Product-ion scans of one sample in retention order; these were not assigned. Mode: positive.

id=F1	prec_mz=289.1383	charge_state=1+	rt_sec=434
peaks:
> (84.0562,19)
> (97.0515,32)
> (127.0729,72)
> (139.0728,1000)
> (140.0705,12)
> (151.0728,515)
> (163.0730,13)
> (289.1386,117)
$$$$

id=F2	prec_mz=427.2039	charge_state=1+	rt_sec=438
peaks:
> (70.0659,21)
> (97.0512,10)
> (127.0728,213)
> (139.0728,1000)
> (140.0706,80)
> (151.0728,536)
> (154.0865,32)
> (158.0819,12)
> (163.0729,20)
> (183.1137,12)
> (197.1280,10)
> (235.1075,10)
> (275.9881,11)
> (277.1104,14)
> (277.1384,174)
> (289.1382,255)
> (301.1390,63)
> (427.2065,50)
$$$$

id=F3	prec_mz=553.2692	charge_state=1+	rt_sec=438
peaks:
> (127.0728,264)
> (139.0727,1000)
> (151.0727,357)
> (277.1381,287)
> (289.1380,256)
> (301.1382,30)
> (415.2039,76)
> (427.2031,39)
> (553.2668,11)
$$$$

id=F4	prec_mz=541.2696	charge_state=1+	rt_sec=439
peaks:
> (97.0514,12)
> (127.0728,393)
> (139.0727,1000)
> (151.0728,159)
> (265.1380,51)
> (277.1381,222)
> (289.1378,87)
$$$$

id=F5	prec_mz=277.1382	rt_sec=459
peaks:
> (85.0514,13)
> (97.0514,26)
> (127.0729,524)
> (128.0567,13)
> (139.0727,1000)
> (151.0391,458)
> (151.0726,173)
> (277.1387,60)
$$$$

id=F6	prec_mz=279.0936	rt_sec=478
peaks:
> (86.0970,1000)
> (120.0810,79)
> (166.0862,59)
> (219.0569,145)
> (279.0932,247)
$$$$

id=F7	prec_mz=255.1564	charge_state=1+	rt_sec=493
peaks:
> (85.0514,22)
> (127.0728,136)
> (139.0727,326)
> (209.1509,1000)
> (255.1563,660)
$$$$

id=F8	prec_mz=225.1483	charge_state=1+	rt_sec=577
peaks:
> (81.0705,352)
> (95.0860,358)
> (97.0653,245)
> (99.0445,1000)
> (107.0859,502)
> (109.0651,398)
> (119.0858,272)
> (121.1015,362)
> (123.0807,420)
> (123.1171,262)
> (137.0959,235)
> (147.1169,302)
> (149.0961,308)
> (165.1274,381)
> (167.1064,374)
> (183.1382,295)
> (207.1377,293)
> (225.1471,736)
$$$$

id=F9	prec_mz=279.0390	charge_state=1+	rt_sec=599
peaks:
> (83.0497,28)
> (93.0704,19)
> (95.0496,19)
> (95.0859,21)
> (99.0446,20)
> (111.0443,22)
> (123.0419,34)
> (129.0549,28)
> (133.0285,50)
> (149.0233,33)
> (163.0731,45)
> (173.0515,52)
> (201.0462,68)
> (203.1047,26)
> (219.0569,1000)
> (221.1147,100)
> (261.1469,40)
> (279.0419,415)
$$$$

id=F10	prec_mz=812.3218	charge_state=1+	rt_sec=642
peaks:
> (86.0971,153)
> (125.0001,82)
> (161.0121,24)
> (184.0734,586)
> (363.1335,23)
> (405.0468,22)
> (409.1074,38)
> (409.1623,990)
> (410.1652,1000)
> (425.1350,468)
> (426.1378,511)
> (443.1340,28)
> (455.7126,25)
> (544.7742,28)
> (621.6484,32)
$$$$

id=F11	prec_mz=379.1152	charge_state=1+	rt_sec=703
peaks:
> (81.0706,38)
> (83.0862,20)
> (93.0705,25)
> (95.0861,46)
> (107.0859,24)
> (109.1016,31)
> (119.0494,50)
> (119.0853,36)
> (121.1013,25)
> (123.1169,20)
> (133.1013,19)
> (134.0578,66)
> (152.0681,26)
> (258.0757,25)
> (259.0791,24)
> (319.2256,26)
> (338.1725,1000)
> (379.1128,58)
$$$$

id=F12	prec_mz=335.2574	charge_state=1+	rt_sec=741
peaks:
> (71.0862,539)
> (81.0705,436)
> (83.0862,147)
> (85.1018,440)
> (89.0602,519)
> (93.0703,178)
> (95.0861,489)
> (98.9845,290)
> (107.0859,192)
> (109.1015,358)
> (119.0858,191)
> (121.0651,165)
> (121.1014,205)
> (133.0863,175)
> (147.0805,251)
> (209.1170,407)
> (294.2124,286)
> (335.2568,1000)
$$$$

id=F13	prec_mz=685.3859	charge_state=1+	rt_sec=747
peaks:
> (177.0886,257)
> (252.0257,362)
> (265.0331,248)
> (273.1452,253)
> (275.0184,240)
> (276.0258,231)
> (383.2214,294)
> (419.2056,824)
> (441.2602,253)
> (453.2267,233)
> (459.2301,323)
> (471.2363,193)
> (485.2509,520)
> (503.2592,634)
> (587.3195,463)
> (635.3556,685)
> (653.3661,1000)
> (667.3826,442)
$$$$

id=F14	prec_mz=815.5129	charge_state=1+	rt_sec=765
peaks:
> (81.0708,19)
> (86.0970,124)
> (107.0862,17)
> (109.1018,20)
> (111.0423,41)
> (125.0003,82)
> (127.0372,28)
> (155.0686,27)
> (171.0627,17)
> (184.0734,587)
> (185.0767,77)
> (199.0954,41)
> (226.8022,18)
> (243.1213,26)
> (287.1494,24)
> (331.1721,18)
> (729.4103,23)
> (815.5125,1000)
$$$$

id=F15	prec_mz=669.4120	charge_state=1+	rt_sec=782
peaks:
> (122.0336,64)
> (134.0702,250)
> (177.0886,527)
> (192.1117,82)
> (261.1462,235)
> (273.1459,1000)
> (274.1537,122)
> (287.1270,91)
> (287.1633,75)
> (302.1487,321)
> (339.1933,103)
> (353.2081,272)
> (381.2064,65)
> (382.2112,589)
> (396.2272,138)
> (431.2542,71)
> (447.2510,154)
> (669.4056,672)
$$$$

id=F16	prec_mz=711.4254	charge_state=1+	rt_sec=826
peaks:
> (90.9772,164)
> (134.0703,105)
> (177.0887,564)
> (202.0969,68)
> (248.1377,108)
> (261.1462,146)
> (273.1464,495)
> (274.1536,75)
> (327.1925,60)
> (355.1875,81)
> (356.1960,175)
> (383.2178,66)
> (421.2342,70)
> (436.2576,67)
> (447.2513,123)
> (462.2734,68)
> (643.2930,1000)
> (711.4226,732)
$$$$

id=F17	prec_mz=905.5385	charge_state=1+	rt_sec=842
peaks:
> (317.1722,517)
> (457.4359,61)
> (611.3554,117)
> (869.6419,73)
> (895.7785,81)
> (905.5332,1000)
$$$$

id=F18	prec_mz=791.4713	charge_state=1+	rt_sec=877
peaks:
> (79.0547,60)
> (81.0706,87)
> (83.0609,119)
> (85.0286,44)
> (91.0549,66)
> (93.0705,71)
> (97.0293,56)
> (105.0704,67)
> (107.0860,117)
> (109.1012,89)
> (127.0091,47)
> (135.1160,55)
> (328.1630,51)
> (357.6569,50)
> (427.4948,49)
> (451.8822,47)
> (489.2460,96)
> (791.4676,1000)
$$$$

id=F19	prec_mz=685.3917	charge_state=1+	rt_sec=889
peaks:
> (81.0707,38)
> (95.0862,44)
> (109.1021,43)
> (233.1156,43)
> (409.2339,70)
> (425.2269,47)
> (443.2392,41)
> (453.2265,94)
> (471.2349,152)
> (503.2621,179)
> (521.3234,47)
> (539.3307,49)
> (565.3088,71)
> (583.3232,104)
> (591.3645,37)
> (635.3552,225)
> (653.3661,1000)
> (685.3824,286)
$$$$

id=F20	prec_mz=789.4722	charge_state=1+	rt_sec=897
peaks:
> (81.0704,68)
> (83.9468,51)
> (93.0704,82)
> (95.0862,107)
> (107.0857,56)
> (121.1013,106)
> (127.0730,174)
> (142.8671,49)
> (209.1563,55)
> (237.1102,86)
> (267.3229,55)
> (308.2326,56)
> (789.4651,1000)
$$$$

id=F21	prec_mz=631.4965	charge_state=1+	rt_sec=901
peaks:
> (147.1167,25)
> (170.0368,32)
> (174.0318,12)
> (184.0526,22)
> (226.0992,54)
> (230.0943,12)
> (240.1145,15)
> (250.0627,201)
> (282.1615,41)
> (286.1558,12)
> (306.1252,414)
> (324.2095,14)
> (342.2194,12)
> (362.1879,388)
> (418.2506,479)
> (474.3131,1000)
> (530.3759,646)
> (586.4385,841)
$$$$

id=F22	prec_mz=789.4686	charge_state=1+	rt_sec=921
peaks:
> (89.0607,59)
> (91.9199,60)
> (109.1017,65)
> (127.0728,181)
> (150.1922,56)
> (237.1093,98)
> (433.8954,61)
> (789.4744,1000)
$$$$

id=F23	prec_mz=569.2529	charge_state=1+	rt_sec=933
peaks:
> (81.0703,24)
> (104.9092,25)
> (109.1015,31)
> (130.0878,25)
> (135.1164,26)
> (139.0735,49)
> (303.0917,28)
> (538.2339,818)
> (539.2411,100)
> (569.2523,1000)
$$$$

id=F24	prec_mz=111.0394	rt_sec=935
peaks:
> (78.9994,29)
> (79.0185,33)
> (83.0497,41)
> (87.0046,43)
> (88.0048,1000)
> (91.0062,18)
> (93.0703,12)
> (97.0100,449)
> (98.9617,12)
> (100.0115,160)
> (102.9567,13)
> (106.0151,17)
$$$$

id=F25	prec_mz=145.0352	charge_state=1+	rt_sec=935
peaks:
> (71.0499,43)
> (78.9977,24)
> (81.0150,19)
> (81.0342,19)
> (85.0290,14)
> (90.0202,12)
> (97.0081,152)
> (99.0445,162)
> (103.9559,11)
> (104.0089,15)
> (120.0239,12)
> (121.9665,190)
> (122.0195,1000)
> (127.0391,37)
> (145.0354,58)
$$$$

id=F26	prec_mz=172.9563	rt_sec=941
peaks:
> (80.9934,19)
> (90.9038,195)
> (97.0082,55)
> (99.0038,243)
> (104.0092,25)
> (108.9143,20)
> (122.0195,886)
> (125.9611,30)
> (126.9246,20)
> (131.9299,59)
> (132.0037,190)
> (145.0352,38)
> (148.9772,39)
> (149.9405,331)
> (149.9799,47)
> (150.0143,1000)
> (167.9512,39)
> (172.9563,29)
$$$$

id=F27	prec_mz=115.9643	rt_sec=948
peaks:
> (70.0659,500)
> (72.0286,99)
> (72.9378,14)
> (74.0607,22)
> (74.9316,1000)
> (74.9382,632)
> (74.9759,12)
> (75.0268,42)
> (81.0338,20)
> (83.9944,15)
> (88.0763,33)
> (92.9487,509)
> (92.9995,68)
> (93.0372,199)
> (98.0606,21)
> (98.0973,15)
> (110.9591,163)
> (115.9644,195)
$$$$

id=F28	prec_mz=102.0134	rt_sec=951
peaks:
> (70.0133,209)
> (74.9761,36)
> (78.9977,21)
> (79.0185,1000)
> (88.0237,368)
> (97.0081,171)
$$$$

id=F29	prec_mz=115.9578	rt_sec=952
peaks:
> (70.0659,543)
> (72.0286,96)
> (72.0813,12)
> (72.9379,14)
> (74.0608,20)
> (74.9316,1000)
> (74.9383,584)
> (74.9762,12)
> (75.0267,40)
> (88.0762,36)
> (92.9487,447)
> (92.9995,32)
> (93.0372,177)
> (98.0606,19)
> (98.0968,11)
> (110.9590,144)
$$$$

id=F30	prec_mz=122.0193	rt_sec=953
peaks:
> (70.0133,233)
> (79.0185,1000)
> (88.0237,315)
> (97.0081,29)
> (122.0194,83)
$$$$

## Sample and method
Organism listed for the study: Streptomyces
MS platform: Q Exactive
Sample: extract: methanol
Project: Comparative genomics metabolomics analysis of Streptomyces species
